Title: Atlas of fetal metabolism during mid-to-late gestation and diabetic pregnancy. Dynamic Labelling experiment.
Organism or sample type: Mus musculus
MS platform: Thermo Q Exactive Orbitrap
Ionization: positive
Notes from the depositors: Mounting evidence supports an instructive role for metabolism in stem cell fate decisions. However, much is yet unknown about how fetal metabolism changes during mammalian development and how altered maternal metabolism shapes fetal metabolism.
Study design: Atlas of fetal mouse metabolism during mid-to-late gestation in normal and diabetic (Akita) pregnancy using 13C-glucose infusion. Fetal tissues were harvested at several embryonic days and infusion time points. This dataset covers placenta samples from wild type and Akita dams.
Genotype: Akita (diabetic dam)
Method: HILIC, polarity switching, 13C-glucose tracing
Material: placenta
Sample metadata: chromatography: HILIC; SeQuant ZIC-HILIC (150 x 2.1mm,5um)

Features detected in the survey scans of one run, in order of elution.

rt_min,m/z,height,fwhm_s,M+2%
13.02,465.1263,2.7e4,23,-
13.02,385.0268,1.9e4,23,-
13.02,214.6461,1.9e4,23,-
13.02,131.0830,1.8e4,20,-
13.02,247.0420,1.2e4,27,-
13.02,189.0808,1.1e4,23,-
13.02,435.1446,1.1e4,13,-
13.02,207.0914,9.9e3,23,-
13.02,633.2128,8.2e3,16,-
13.02,212.1111,7.4e3,128,-
13.02,389.0106,7.4e3,16,-
13.02,170.0912,7.0e3,16,-
13.02,215.1016,6.4e3,76,-
13.02,169.1018,6.0e3,16,-
13.02,225.0893,5.4e3,23,-
13.02,220.1812,4.9e3,224,-
13.02,212.1137,4.4e3,40,-
13.02,180.1012,4.2e3,192,-
13.02,183.1374,4.2e3,70,-
13.02,192.0730,3.9e3,20,-
13.02,151.0861,3.7e3,204,-
13.02,445.1177,3.5e3,510,-
13.02,250.9990,3.3e3,134,-
13.02,388.2524,3.3e3,17,-
13.02,133.0856,3.0e3,70,-
13.02,105.0699,3.0e3,80,-
13.08,128.0703,3.8e4,46,-
13.08,481.0136,5.8e3,30,-
13.08,445.1625,5.4e3,47,-
13.08,99.0918,5.3e3,27,-
13.08,571.0894,5.3e3,23,-
13.08,158.1646,5.0e3,137,-
13.08,203.1492,4.2e3,27,-
13.08,313.0135,4.0e3,30,-
13.08,153.1017,3.1e3,40,-
13.14,337.0318,2.3e4,36,-
13.14,403.0031,1.3e4,27,-
13.14,96.0639,4.7e3,207,-
13.14,354.9977,4.1e3,40,-
13.19,212.0616,4.2e3,40,-
13.25,335.1560,3.5e3,13,-
13.25,99.0442,2.6e3,20,-
13.30,369.2477,9.8e3,30,-
13.30,129.1271,3.2e3,20,-
13.30,426.8384,3.2e3,20,-
13.36,185.1278,1.2e4,26,-
13.41,179.1278,3.9e4,23,-
13.41,168.9455,2.6e4,177,-
13.41,274.9091,2.4e4,153,-
13.41,112.1079,1.2e4,63,-
13.41,340.8805,9.5e3,150,-
13.41,112.1159,9.2e3,53,-
13.41,174.1234,7.7e3,13,-
13.41,132.1015,6.4e3,47,-
13.41,300.8837,6.4e3,174,-
13.41,290.8828,5.5e3,120,-
13.41,303.9017,4.1e3,16,-
13.41,101.0710,3.6e3,26,-
13.41,313.9820,2.9e3,23,-
13.41,317.9410,2.8e3,13,-
13.47,234.9168,3.9e4,170,-
13.47,357.2480,3.7e4,30,-
13.47,146.1647,1.3e4,852,-
13.47,173.1361,4.7e3,687,-
13.47,171.1010,4.2e3,16,-
13.47,187.1070,3.5e3,87,-
13.47,97.0398,2.8e3,20,-
13.52,175.1287,2.9e4,27,-
13.52,175.1082,2.8e4,33,-
13.52,175.1060,1.8e4,30,-
13.52,175.1033,9.9e3,16,-
13.52,175.1335,7.9e3,23,-
13.52,213.6383,4.9e3,26,-
13.52,160.9009,4.6e3,120,-
13.52,228.1224,4.5e3,589,-
13.52,102.1279,4.5e3,43,-
13.52,369.0216,4.2e3,130,-
13.52,172.1690,4.1e3,307,-
13.52,140.1066,4.1e3,197,-
13.52,185.1530,3.8e3,184,-
13.52,154.1219,3.7e3,20,-
13.52,356.8540,3.2e3,46,-
13.58,386.2050,5.1e4,20,-
13.58,157.1079,3.5e4,23,-
13.58,178.1285,3.0e4,20,-
13.58,179.0894,2.6e4,20,-
13.58,219.1078,2.4e4,20,-
13.58,70.0649,1.7e4,23,-
13.58,114.1024,1.4e4,23,-
13.58,213.0740,1.3e4,20,-
13.58,241.0635,1.1e4,16,-
13.58,253.0952,9.5e3,23,-
13.58,259.0744,9.4e3,20,-
13.58,235.0558,8.6e3,20,-
13.58,325.0455,8.5e3,16,-
13.58,180.0735,7.4e3,16,-
13.58,391.0507,5.5e3,13,-
13.58,146.9251,5.2e3,233,-
13.58,150.1121,5.1e3,872,-
13.58,357.9877,4.6e3,127,-
